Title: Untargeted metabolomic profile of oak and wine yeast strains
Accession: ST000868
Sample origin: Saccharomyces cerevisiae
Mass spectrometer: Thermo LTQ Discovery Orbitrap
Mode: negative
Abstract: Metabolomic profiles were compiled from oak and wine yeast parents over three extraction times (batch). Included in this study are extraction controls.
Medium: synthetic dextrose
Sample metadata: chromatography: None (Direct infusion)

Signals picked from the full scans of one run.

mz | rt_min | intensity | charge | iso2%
655.672 | 0.05 | 4.0e5 | 3 | -
655.581 | 0.05 | 3.9e5 | - | -
656.057 | 0.06 | 1.7e5 | - | -
163.976 | 0.06 | 9.0e4 | - | -
163.962 | 0.06 | 7.7e4 | - | -
72.873 | 0.06 | 6.3e4 | - | -
72.853 | 0.06 | 7.5e4 | - | -
326.612 | 0.06 | 5.4e4 | - | -
115.077 | 0.06 | 3.5e4 | - | -
72.881 | 0.06 | 3.2e4 | - | -
656.084 | 0.07 | 1.8e5 | - | -
164.036 | 0.07 | 7.1e4 | - | -
72.869 | 0.07 | 5.4e4 | - | -
679.549 | 0.07 | 5.4e4 | - | -
72.928 | 0.07 | 2.2e4 | - | -
96.960 | 0.08 | 3.5e6 | - | -
163.979 | 0.08 | 5.7e4 | - | -
163.994 | 0.08 | 4.2e4 | - | -
72.886 | 0.08 | 4.0e4 | - | -
163.944 | 0.09 | 9.4e4 | - | -
299.006 | 0.09 | 4.4e4 | - | -
96.970 | 0.10 | 4.7e5 | - | -
655.536 | 0.10 | 4.0e5 | - | -
655.327 | 0.10 | 1.7e5 | - | -
131.083 | 0.10 | 1.6e5 | - | -
163.892 | 0.10 | 1.2e5 | - | -
314.865 | 0.10 | 1.0e5 | - | -
306.076 | 0.10 | 8.6e4 | - | -
326.558 | 0.10 | 7.6e4 | - | -
259.022 | 0.10 | 5.9e4 | - | -
338.989 | 0.10 | 5.2e4 | - | -
775.464 | 0.10 | 4.5e4 | - | -
571.288 | 0.10 | 3.2e4 | - | -
218.905 | 0.11 | 5.3e4 | - | -
314.876 | 0.11 | 4.2e4 | - | -
216.909 | 0.12 | 4.4e5 | - | -
330.851 | 0.12 | 3.0e5 | - | -
281.249 | 0.12 | 1.1e5 | - | -
143.035 | 0.12 | 1.1e5 | - | -
102.056 | 0.12 | 9.4e4 | - | -
163.866 | 0.12 | 8.7e4 | - | -
96.964 | 0.12 | 8.0e4 | - | -
299.259 | 0.12 | 7.7e4 | - | -
421.226 | 0.12 | 6.2e4 | - | -
72.797 | 0.12 | 3.5e4 | - | -
72.801 | 0.12 | 3.5e4 | - | -
194.928 | 0.13 | 2.6e6 | - | -
227.202 | 0.13 | 1.5e6 | - | -
311.169 | 0.13 | 8.9e5 | 1 | -
325.184 | 0.13 | 6.2e5 | 1 | -
297.153 | 0.13 | 3.5e5 | 1 | -
655.711 | 0.13 | 3.4e5 | - | -
339.200 | 0.13 | 2.0e5 | 1 | -
656.143 | 0.13 | 1.2e5 | - | -
253.217 | 0.13 | 9.6e4 | - | -
98.965 | 0.13 | 9.1e4 | - | -
656.263 | 0.13 | 8.7e4 | - | -
271.228 | 0.13 | 8.7e4 | - | -
97.960 | 0.13 | 7.9e4 | - | -
72.851 | 0.13 | 7.7e4 | - | -
466.774 | 0.13 | 7.7e4 | - | -
199.170 | 0.13 | 6.8e4 | - | -
677.496 | 0.13 | 6.3e4 | - | -
292.895 | 0.13 | 5.2e4 | - | -
233.883 | 0.13 | 3.8e4 | - | -
180.060 | 0.13 | 3.4e4 | - | -
356.952 | 0.13 | 2.8e4 | - | -
91.040 | 0.14 | 1.3e5 | - | -
163.984 | 0.14 | 7.0e4 | - | -
163.829 | 0.14 | 6.9e4 | - | -
679.562 | 0.14 | 5.9e4 | - | -
428.818 | 0.14 | 4.8e4 | - | -
72.882 | 0.14 | 4.0e4 | - | -
72.805 | 0.14 | 4.0e4 | - | -
655.635 | 0.14 | 3.4e5 | - | -
655.649 | 0.14 | 3.3e5 | - | -
72.878 | 0.14 | 5.9e4 | - | -
215.033 | 0.14 | 4.8e4 | - | -
195.927 | 0.14 | 4.0e4 | - | -
504.729 | 0.15 | 1.0e5 | - | -
655.004 | 0.15 | 5.0e4 | - | -
116.072 | 0.15 | 4.5e4 | - | -
163.780 | 0.15 | 3.6e4 | - | -
72.780 | 0.15 | 2.1e4 | - | -
79.958 | 0.16 | 1.1e6 | - | -
655.584 | 0.16 | 3.9e5 | 3 | -
228.205 | 0.16 | 1.9e5 | - | -
352.833 | 0.16 | 1.6e5 | - | -
171.139 | 0.16 | 1.6e5 | - | -
163.878 | 0.16 | 1.4e5 | - | -
488.756 | 0.16 | 4.8e4 | - | -
81.953 | 0.16 | 4.5e4 | - | -
196.932 | 0.16 | 4.4e4 | - | -
313.164 | 0.16 | 4.3e4 | - | -
485.899 | 0.16 | 4.0e4 | - | -
96.960 | 0.17 | 1.0e7 | - | -
655.342 | 0.17 | 5.5e5 | - | -
655.403 | 0.17 | 3.4e5 | 3 | -
655.494 | 0.17 | 3.1e5 | - | -
655.429 | 0.17 | 2.8e5 | - | -
